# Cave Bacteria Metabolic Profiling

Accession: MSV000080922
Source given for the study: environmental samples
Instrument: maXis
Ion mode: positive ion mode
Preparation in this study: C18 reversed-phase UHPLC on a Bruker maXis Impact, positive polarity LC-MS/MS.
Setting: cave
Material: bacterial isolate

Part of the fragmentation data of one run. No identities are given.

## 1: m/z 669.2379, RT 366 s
Ion m/z:
198.975 216.986 278.939 291.021 299.258 352.977 422.058 423.188 424.191 429.190 515.247 577.188 577.271 669.239
Abundance:
390 253 161 480 261 367 175 630 267 194 182 289 185 1000

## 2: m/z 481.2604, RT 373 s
Ion m/z:
85.048 105.074 133.125 140.994 172.099 177.021 187.072 213.107 254.103 313.146 332.053 356.709 392.069 481.260
Abundance:
55 80 50 50 141 50 61 52 67 66 64 54 51 1000

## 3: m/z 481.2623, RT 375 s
Ion m/z:
86.093 158.080 172.102 175.072 177.084 229.041 252.121 254.097 284.179 285.088 309.195 317.159 455.288 481.261
Abundance:
66 70 76 62 60 83 58 149 60 59 60 75 63 1000

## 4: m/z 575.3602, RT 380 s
Ion m/z:
197.125 279.161 297.172 298.175 301.174 315.183 316.189 317.138 323.153 333.195 335.151 353.161 354.167 557.344
Abundance:
138 420 640 185 193 1000 162 281 131 280 443 146 162 127

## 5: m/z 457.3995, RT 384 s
Ion m/z:
98.063 116.071 129.104 142.054 158.081 240.048 240.079 333.148 353.121 380.315 381.315 398.327 399.331 457.398
Abundance:
112 265 134 128 200 113 152 124 118 268 230 243 177 1000

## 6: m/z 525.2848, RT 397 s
Ion m/z:
157.043 164.921 172.097 177.129 186.111 236.165 260.173 279.228 298.084 312.918 364.997 367.001 378.065 525.287
Abundance:
58 73 64 68 145 59 63 61 81 61 55 63 70 1000

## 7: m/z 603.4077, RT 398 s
Ion m/z:
87.045 101.068 203.035 227.140 249.122 324.895 331.112 376.201 399.249 466.151 493.104 509.279 545.432 603.406
Abundance:
77 80 80 86 86 79 79 88 79 89 93 81 88 1000

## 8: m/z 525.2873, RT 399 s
Ion m/z:
160.051 163.152 172.096 184.080 212.084 240.088 240.846 281.167 281.318 332.926 342.666 351.140 452.112 525.286
Abundance:
75 72 74 63 71 76 85 70 75 66 67 72 63 1000

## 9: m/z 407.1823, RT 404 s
Ion m/z:
149.129 171.003 205.809 208.952 210.977 239.070 252.086 296.149 297.148 327.158 328.153 333.213 339.853 407.183
Abundance:
91 95 106 101 97 99 99 298 92 105 90 99 101 1000

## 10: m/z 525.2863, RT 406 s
Ion m/z:
86.096 130.092 164.925 165.210 172.097 173.110 193.021 262.190 298.101 313.217 317.221 392.187 411.221 525.288
Abundance:
83 73 110 76 200 80 87 78 94 75 80 75 74 1000

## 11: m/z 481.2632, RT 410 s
Ion m/z:
134.101 136.107 172.101 199.044 200.145 213.107 220.052 235.094 240.976 260.885 282.108 310.171 321.086 481.263
Abundance:
55 53 83 59 52 51 51 51 54 62 54 54 66 1000

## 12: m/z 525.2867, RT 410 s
Ion m/z:
120.986 172.098 182.151 198.909 199.083 199.125 261.194 283.125 289.062 310.038 345.188 380.276 523.360 525.286
Abundance:
54 102 48 50 54 57 51 48 55 62 61 51 53 1000

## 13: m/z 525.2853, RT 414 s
Ion m/z:
119.085 141.082 158.081 169.157 172.092 172.118 183.067 184.039 219.989 341.655 345.198 361.047 392.419 525.288
Abundance:
76 80 136 70 114 69 64 66 64 71 82 76 69 1000

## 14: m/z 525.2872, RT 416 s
Ion m/z:
87.047 111.114 158.082 164.917 171.081 172.101 240.087 247.092 254.148 268.107 327.156 357.148 397.024 525.289
Abundance:
102 71 80 90 76 86 96 82 91 70 70 72 80 1000

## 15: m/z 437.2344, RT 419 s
Ion m/z:
93.068 136.060 144.084 147.000 155.007 174.988 227.221 230.050 315.192 332.180 337.023 397.131 435.219 437.235
Abundance:
87 75 69 72 88 73 94 78 91 82 75 72 86 1000

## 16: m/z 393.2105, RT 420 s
Ion m/z:
108.053 112.053 132.969 140.994 153.112 174.956 187.129 266.104 302.220 309.171 325.152 327.182 369.171 393.210
Abundance:
125 96 101 95 143 96 99 99 105 122 99 98 98 1000

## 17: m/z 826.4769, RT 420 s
Ion m/z:
216.095 226.946 260.998 544.189 569.261 589.272 621.999 629.739 659.871 687.352 754.469 782.467 783.466 826.482
Abundance:
107 145 96 110 124 89 95 98 90 87 130 188 139 1000

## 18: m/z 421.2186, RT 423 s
Ion m/z:
87.041 119.085 148.981 166.095 169.103 187.034 197.865 249.163 271.149 281.214 323.220 331.211 354.041 421.220
Abundance:
106 54 54 56 55 59 57 54 51 54 86 82 52 1000

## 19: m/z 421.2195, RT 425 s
Ion m/z:
130.083 146.059 148.896 150.935 183.032 207.025 213.040 251.052 264.937 301.184 313.207 315.233 419.244 421.219
Abundance:
94 98 91 91 87 91 140 96 98 100 115 119 195 1000

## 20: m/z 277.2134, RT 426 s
Ion m/z:
98.977 105.033 117.955 121.029 131.087 149.023 150.026 159.027 164.936 210.051 213.130 214.135 234.116 258.125
Abundance:
68 67 73 131 65 1000 144 72 68 78 71 64 73 64

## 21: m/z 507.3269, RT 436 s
Ion m/z:
90.977 141.051 145.057 158.078 163.007 172.095 265.147 278.199 289.116 317.205 362.984 413.288 421.224 507.330
Abundance:
76 70 69 85 66 90 93 73 67 65 64 69 67 1000

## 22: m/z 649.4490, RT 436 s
Ion m/z:
149.071 190.783 225.030 236.083 261.050 299.180 327.223 371.165 376.086 397.202 407.192 420.186 599.586 649.448
Abundance:
65 60 61 57 65 65 58 112 70 56 73 94 83 1000

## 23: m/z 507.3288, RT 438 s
Ion m/z:
142.941 212.125 220.057 229.098 261.123 275.151 284.092 293.248 301.143 309.202 344.236 381.196 437.238 507.332
Abundance:
152 136 130 156 163 163 171 130 187 152 177 161 173 1000

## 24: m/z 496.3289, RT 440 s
Ion m/z:
130.085 144.111 164.937 211.916 254.887 260.850 274.090 282.877 327.181 329.200 404.202 411.148 428.034 496.330
Abundance:
149 161 191 163 146 144 170 144 210 151 155 159 146 1000

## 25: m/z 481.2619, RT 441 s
Ion m/z:
99.088 172.101 212.130 213.130 214.031 217.092 235.055 254.103 289.691 293.244 346.245 362.034 401.228 481.261
Abundance:
96 142 86 82 94 80 96 90 99 81 99 87 91 1000

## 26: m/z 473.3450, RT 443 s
Ion m/z:
99.088 107.087 113.055 140.073 149.943 173.097 288.079 301.138 345.232 364.170 390.213 396.774 428.951 473.345
Abundance:
121 148 98 99 121 99 107 96 132 113 114 105 124 1000

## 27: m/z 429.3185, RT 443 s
Ion m/z:
95.086 162.992 172.100 179.058 220.837 261.134 293.135 311.292 312.292 339.233 341.233 353.174 371.163 429.319
Abundance:
88 64 63 63 67 84 65 161 89 64 68 62 111 1000

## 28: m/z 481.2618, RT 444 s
Ion m/z:
118.968 123.116 156.197 172.097 173.097 178.115 192.100 193.049 246.119 306.099 320.884 336.064 345.234 481.262
Abundance:
62 60 73 60 69 60 59 61 62 73 61 60 60 1000

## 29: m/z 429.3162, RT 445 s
Ion m/z:
164.924 170.095 172.096 178.090 193.162 204.073 237.128 300.061 301.018 311.008 311.293 312.296 427.333 429.319
Abundance:
123 117 119 143 119 139 121 115 130 117 178 126 126 1000

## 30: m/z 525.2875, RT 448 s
Ion m/z:
125.069 167.008 172.094 249.109 256.107 259.110 274.100 287.162 321.144 321.254 435.941 522.599 523.290 525.285
Abundance:
61 63 68 95 62 64 66 62 66 61 77 99 67 1000

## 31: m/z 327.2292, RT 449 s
Ion m/z:
81.070 87.049 95.086 96.058 109.099 117.070 145.968 149.046 165.164 220.905 267.057 280.215 289.207 327.230
Abundance:
117 137 153 84 91 91 87 83 94 141 84 96 83 1000

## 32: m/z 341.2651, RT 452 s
Ion m/z:
86.061 89.962 127.114 135.079 165.064 190.053 203.020 237.165 250.879 278.342 295.249 298.101 322.277 341.265
Abundance:
73 91 66 76 67 70 82 66 77 69 80 69 93 1000

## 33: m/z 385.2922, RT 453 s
Ion m/z:
164.977 167.085 173.100 182.001 183.143 184.220 198.111 241.177 317.202 328.238 341.237 343.241 382.462 385.294
Abundance:
148 118 113 120 127 121 113 113 121 183 113 137 130 1000

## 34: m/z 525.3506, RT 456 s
Ion m/z:
140.084 164.930 177.050 186.122 254.103 255.066 291.246 301.136 331.203 397.020 397.139 416.215 502.859 525.347
Abundance:
41 44 48 43 92 44 47 100 52 43 44 43 42 1000

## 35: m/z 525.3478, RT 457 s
Ion m/z:
130.087 172.095 196.127 205.128 248.176 269.163 297.235 316.869 343.222 354.168 467.870 495.549 523.270 525.350
Abundance:
73 140 81 69 69 69 74 71 82 73 70 66 98 1000

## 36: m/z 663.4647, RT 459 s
Ion m/z:
120.083 133.155 134.094 135.007 226.952 239.128 299.957 327.239 395.106 395.995 420.227 596.810 661.440 663.462
Abundance:
68 111 60 60 68 62 65 112 111 61 62 78 69 1000

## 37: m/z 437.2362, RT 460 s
Ion m/z:
107.969 140.096 155.012 158.081 162.024 164.921 172.094 212.089 224.056 309.132 376.201 434.328 435.209 437.234
Abundance:
90 64 87 126 88 72 64 91 67 90 76 65 65 1000

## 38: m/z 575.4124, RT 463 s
Ion m/z:
99.076 138.064 146.067 148.985 152.083 158.081 183.148 211.170 237.018 242.840 267.164 343.226 482.322 575.411
Abundance:
54 53 56 49 48 50 49 52 51 49 51 70 81 1000

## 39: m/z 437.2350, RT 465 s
Ion m/z:
121.100 133.086 135.079 158.081 168.989 177.061 198.968 200.975 322.952 339.194 368.190 371.217 374.999 437.236
Abundance:
95 98 85 90 87 86 99 93 96 94 95 87 86 1000

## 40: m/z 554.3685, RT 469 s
Ion m/z:
117.091 137.134 144.065 202.124 236.914 240.146 271.051 271.811 290.147 447.296 503.384 505.338 552.495 554.371
Abundance:
56 60 37 35 35 36 35 40 48 51 35 44 48 1000

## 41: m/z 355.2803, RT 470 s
Ion m/z:
85.046 100.960 110.069 114.980 116.078 127.060 135.116 145.992 158.086 159.019 237.110 297.086 327.289 355.281
Abundance:
154 129 138 136 175 136 134 154 129 123 129 159 138 1000

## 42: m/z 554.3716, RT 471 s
Ion m/z:
172.096 174.993 177.055 254.253 273.100 301.140 313.197 378.661 389.251 447.291 460.055 541.896 552.497 554.372
Abundance:
84 45 45 45 46 64 82 64 64 56 49 46 61 1000

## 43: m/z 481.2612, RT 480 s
Ion m/z:
131.089 149.063 223.085 225.045 229.155 260.128 278.292 282.082 321.333 361.104 382.240 420.174 436.834 481.263
Abundance:
67 66 65 79 68 65 69 63 75 62 107 63 63 1000

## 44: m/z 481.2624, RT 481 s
Ion m/z:
75.096 172.097 176.033 186.109 192.952 199.078 205.105 278.856 307.231 343.235 407.831 440.940 461.413 481.263
Abundance:
62 86 56 55 61 57 56 55 61 89 56 59 65 1000

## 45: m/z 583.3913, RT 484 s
Ion m/z:
125.132 157.105 175.038 247.062 249.148 305.247 343.219 364.971 389.251 400.983 425.845 487.313 580.912 583.392
Abundance:
39 31 33 34 33 47 38 35 43 34 35 34 41 1000

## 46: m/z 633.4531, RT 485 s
Ion m/z:
148.988 249.113 296.196 301.142 302.152 390.866 427.150 435.274 451.247 507.112 559.694 569.338 583.430 633.454
Abundance:
94 130 132 98 84 83 91 97 97 83 90 111 86 1000

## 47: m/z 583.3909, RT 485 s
Ion m/z:
89.061 133.085 135.100 164.926 215.079 263.115 272.995 301.143 331.207 389.247 390.225 505.341 564.392 583.393
Abundance:
30 67 25 32 25 25 25 36 38 30 27 44 27 1000

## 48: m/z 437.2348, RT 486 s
Ion m/z:
93.070 110.970 155.002 178.049 195.154 197.022 276.125 283.312 315.106 393.186 395.260 396.367 435.274 437.235
Abundance:
96 95 98 90 77 76 86 79 89 77 74 98 150 1000

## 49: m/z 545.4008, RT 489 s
Ion m/z:
92.073 100.076 123.932 133.067 133.084 146.067 152.071 172.098 251.201 255.183 263.835 353.013 367.748 545.402
Abundance:
74 76 89 77 79 81 73 94 74 88 81 76 80 1000

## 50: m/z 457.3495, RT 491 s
Ion m/z:
115.965 156.103 172.097 194.103 230.035 241.152 259.118 261.143 262.133 270.907 280.882 287.058 384.931 457.349
Abundance:
39 31 48 35 39 44 38 33 39 33 33 40 38 1000

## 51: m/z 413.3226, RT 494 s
Ion m/z:
111.079 128.963 167.106 172.094 188.092 213.125 255.322 327.087 327.185 369.118 375.161 387.387 410.484 413.323
Abundance:
84 72 72 73 71 78 78 87 85 110 98 78 71 1000

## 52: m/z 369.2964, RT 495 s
Ion m/z:
72.086 95.086 97.027 109.102 114.986 121.100 129.056 140.999 187.010 201.170 213.168 285.024 324.329 369.298
Abundance:
175 198 186 192 335 186 192 186 192 206 209 181 186 1000

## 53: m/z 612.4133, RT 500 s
Ion m/z:
139.148 186.122 228.085 302.132 303.178 331.208 371.230 389.246 448.290 563.372 596.704 604.048 606.166 612.413
Abundance:
35 38 34 35 34 43 35 47 34 73 36 34 35 1000

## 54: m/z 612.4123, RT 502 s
Ion m/z:
117.090 233.174 295.229 314.768 331.209 332.208 332.249 352.241 389.247 448.296 504.215 563.398 602.213 612.413
Abundance:
43 38 36 33 39 33 27 27 53 36 31 32 32 1000

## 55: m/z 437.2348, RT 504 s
Ion m/z:
105.031 119.085 158.079 163.150 165.911 184.891 193.193 205.026 268.119 313.901 367.147 391.282 435.219 437.236
Abundance:
68 76 65 83 72 113 80 67 78 72 81 71 93 1000

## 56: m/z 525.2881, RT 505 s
Ion m/z:
132.990 151.158 163.051 172.095 184.889 223.947 325.231 339.283 413.143 464.990 488.288 522.589 523.267 525.289
Abundance:
60 75 64 79 125 66 80 60 67 61 69 77 142 1000

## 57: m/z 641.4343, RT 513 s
Ion m/z:
118.092 130.083 175.133 184.893 218.927 302.812 313.225 392.818 415.162 422.979 447.291 457.260 639.408 641.435
Abundance:
56 52 75 97 56 55 64 68 57 62 117 56 98 1000

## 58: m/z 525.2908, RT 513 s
Ion m/z:
87.045 137.092 173.092 184.062 184.887 191.080 239.101 301.075 333.243 340.144 386.919 388.273 442.801 525.290
Abundance:
73 86 79 75 177 83 89 67 83 68 69 70 95 1000

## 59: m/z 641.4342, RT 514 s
Ion m/z:
115.078 117.098 181.948 186.119 220.144 331.209 382.183 505.326 552.686 558.661 597.317 603.971 639.412 641.436
Abundance:
32 29 25 27 39 27 27 26 28 26 30 40 56 1000

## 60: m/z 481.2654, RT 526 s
Ion m/z:
100.078 158.079 172.098 184.886 199.064 226.229 267.920 277.011 294.929 295.230 382.973 479.266 479.349 481.264
Abundance:
57 52 55 71 52 55 77 48 52 47 47 47 48 1000

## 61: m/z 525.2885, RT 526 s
Ion m/z:
161.130 180.936 183.146 184.890 205.889 227.037 245.130 252.878 294.134 294.179 320.860 522.598 523.467 525.290
Abundance:
62 58 63 73 59 74 57 63 53 73 61 177 53 1000

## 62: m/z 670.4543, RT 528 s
Ion m/z:
99.076 157.084 186.131 271.151 369.170 389.258 447.289 464.195 500.849 551.507 621.417 655.852 667.401 670.459
Abundance:
48 41 46 40 42 74 88 41 40 55 50 41 72 1000

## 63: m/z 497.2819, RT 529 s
Ion m/z:
118.986 181.161 184.890 254.093 306.992 328.731 385.153 435.396 438.252 441.215 442.225 495.241 495.303 497.282
Abundance:
88 107 100 87 87 103 98 93 88 423 97 95 94 1000

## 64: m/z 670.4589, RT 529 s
Ion m/z:
120.965 186.135 240.083 385.096 389.255 506.332 531.327 551.510 573.494 605.278 663.828 668.338 668.404 670.456
Abundance:
26 29 27 27 51 44 34 27 34 31 29 33 29 1000

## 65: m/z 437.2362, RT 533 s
Ion m/z:
101.045 118.945 161.007 173.103 178.058 184.891 185.894 204.122 217.906 290.146 303.121 341.955 435.314 437.237
Abundance:
75 73 68 73 75 179 127 75 65 80 72 92 65 1000

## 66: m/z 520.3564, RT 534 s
Ion m/z:
103.041 127.110 172.098 184.891 251.044 307.109 313.173 323.146 363.174 419.235 453.151 459.154 511.658 518.231
Abundance:
456 409 624 470 550 1000 443 416 772 919 436 423 436 611

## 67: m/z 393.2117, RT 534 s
Ion m/z:
109.067 109.100 113.097 137.057 145.096 149.020 172.099 184.894 192.065 198.916 213.038 314.166 391.319 393.210
Abundance:
88 94 88 91 85 138 118 114 89 98 96 87 176 1000

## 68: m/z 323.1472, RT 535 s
Ion m/z:
137.094 167.012 215.031 230.983 245.997 248.014 260.015 260.994 261.017 278.023 290.025 308.034 309.030 323.148
Abundance:
135 128 284 208 320 151 446 138 160 771 639 1000 236 261

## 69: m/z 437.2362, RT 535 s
Ion m/z:
130.165 147.117 184.893 186.123 249.186 252.879 257.226 270.329 308.176 393.232 434.292 435.229 435.269 437.239
Abundance:
63 58 69 57 58 53 53 54 53 53 58 54 63 1000

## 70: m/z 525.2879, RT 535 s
Ion m/z:
172.104 184.888 184.918 220.076 227.069 229.057 240.129 280.276 327.100 328.972 430.222 522.595 523.480 525.291
Abundance:
104 154 59 47 46 54 50 57 53 52 61 50 50 1000

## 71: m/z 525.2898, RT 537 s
Ion m/z:
172.097 184.892 215.184 254.108 271.117 277.994 301.141 340.166 342.160 385.700 445.972 522.600 523.271 525.289
Abundance:
53 103 49 83 50 50 51 50 48 48 52 57 74 1000

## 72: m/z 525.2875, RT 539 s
Ion m/z:
44.976 107.969 172.105 184.888 199.962 293.203 301.136 301.174 391.388 459.813 478.824 522.588 523.262 525.287
Abundance:
52 56 53 191 54 52 57 59 51 62 59 91 76 1000

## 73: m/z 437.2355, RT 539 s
Ion m/z:
130.083 184.890 189.043 213.003 230.029 252.870 351.204 362.972 386.836 399.265 419.343 434.354 435.210 437.237
Abundance:
53 124 56 50 59 77 60 55 55 51 55 51 81 1000

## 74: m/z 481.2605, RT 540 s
Ion m/z:
95.084 148.126 172.100 182.889 187.108 264.148 266.171 284.813 317.205 326.172 396.177 414.315 479.265 481.261
Abundance:
66 63 83 87 72 60 86 60 62 67 67 60 102 1000

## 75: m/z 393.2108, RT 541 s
Ion m/z:
96.923 109.105 117.072 169.815 172.095 225.042 245.817 273.899 325.217 328.195 331.174 391.259 391.290 393.209
Abundance:
99 166 99 96 198 97 104 137 97 212 96 121 156 1000

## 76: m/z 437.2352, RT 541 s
Ion m/z:
95.082 147.114 158.086 173.008 178.067 184.887 211.110 349.957 363.704 371.168 372.176 377.189 435.322 437.237
Abundance:
88 75 73 64 69 145 75 67 76 79 66 80 85 1000

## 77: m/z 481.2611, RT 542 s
Ion m/z:
158.084 167.119 172.097 184.890 191.902 214.115 216.770 254.106 283.164 297.086 380.361 405.349 479.271 481.262
Abundance:
49 47 110 57 54 47 47 60 52 51 60 49 180 1000

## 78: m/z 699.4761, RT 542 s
Ion m/z:
157.108 172.094 184.064 215.140 236.018 275.949 284.816 313.801 344.811 346.783 349.088 349.218 565.256 699.476
Abundance:
68 71 64 56 57 62 87 58 58 56 56 59 60 1000

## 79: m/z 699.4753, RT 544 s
Ion m/z:
117.091 176.136 177.127 181.021 184.889 215.140 284.819 346.793 370.310 447.297 505.344 650.068 697.421 699.474
Abundance:
46 46 43 44 76 52 63 42 46 67 43 44 42 1000

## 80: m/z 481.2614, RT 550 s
Ion m/z:
114.093 162.918 167.134 170.962 172.103 184.881 215.143 267.115 343.221 375.276 389.299 430.092 437.237 481.261
Abundance:
55 58 53 53 74 79 56 63 57 57 56 53 54 1000

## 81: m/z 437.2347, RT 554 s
Ion m/z:
113.061 134.064 172.102 175.027 184.890 200.122 211.049 237.171 243.082 325.285 373.265 404.353 435.223 437.234
Abundance:
74 84 73 70 81 59 81 69 62 79 63 61 97 1000

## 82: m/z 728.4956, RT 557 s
Ion m/z:
81.079 175.132 195.003 254.102 255.113 284.830 294.273 323.188 331.225 589.519 590.523 621.409 726.367 728.495
Abundance:
64 60 146 82 50 62 51 51 53 180 56 52 56 1000

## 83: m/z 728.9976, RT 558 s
Ion m/z:
90.978 97.097 99.080 162.906 195.006 234.138 235.167 265.260 447.294 589.518 606.517 612.417 691.397 728.994
Abundance:
77 154 92 74 218 78 91 77 93 97 76 86 90 1000

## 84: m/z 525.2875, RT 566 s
Ion m/z:
172.097 184.887 190.899 239.144 249.105 307.178 315.985 357.261 443.251 449.323 479.246 523.266 523.598 525.289
Abundance:
67 140 68 52 52 51 54 52 56 62 66 55 56 1000

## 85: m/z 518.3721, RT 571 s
Ion m/z:
107.967 172.093 184.891 305.133 306.136 307.099 361.191 362.197 363.181 417.256 418.259 473.321 474.318 515.349
Abundance:
126 288 170 314 147 128 1000 168 147 613 126 174 216 203

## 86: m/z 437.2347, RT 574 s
Ion m/z:
58.969 95.086 109.104 119.089 131.086 135.117 140.065 149.022 184.886 231.242 271.077 299.269 326.125 437.236
Abundance:
54 71 68 80 55 59 60 107 143 62 64 61 55 1000

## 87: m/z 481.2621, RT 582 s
Ion m/z:
51.049 105.960 109.102 163.157 165.169 172.096 184.886 254.101 259.238 274.930 392.845 479.246 479.281 481.262
Abundance:
46 47 64 72 49 159 72 53 50 54 54 53 50 1000

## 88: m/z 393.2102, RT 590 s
Ion m/z:
95.085 134.100 144.091 146.103 149.023 158.080 162.999 172.098 174.061 184.886 254.104 299.114 391.196 393.207
Abundance:
89 98 77 75 125 161 81 180 83 99 89 77 123 1000

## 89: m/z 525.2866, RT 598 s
Ion m/z:
60.031 109.104 165.090 180.075 205.130 209.115 268.912 280.159 361.085 377.193 443.449 454.224 523.275 525.287
Abundance:
80 90 78 71 73 68 73 71 67 72 74 81 108 1000

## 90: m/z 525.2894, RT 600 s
Ion m/z:
126.094 162.011 172.097 184.885 191.066 192.075 199.100 255.106 369.404 504.370 506.569 523.162 523.337 525.286
Abundance:
88 74 74 105 76 82 88 85 81 79 89 78 104 1000

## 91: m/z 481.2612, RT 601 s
Ion m/z:
153.018 172.096 184.884 186.113 188.969 281.224 315.190 330.291 389.236 402.241 441.182 479.240 479.333 481.261
Abundance:
71 84 70 101 67 58 63 62 64 61 64 112 61 1000
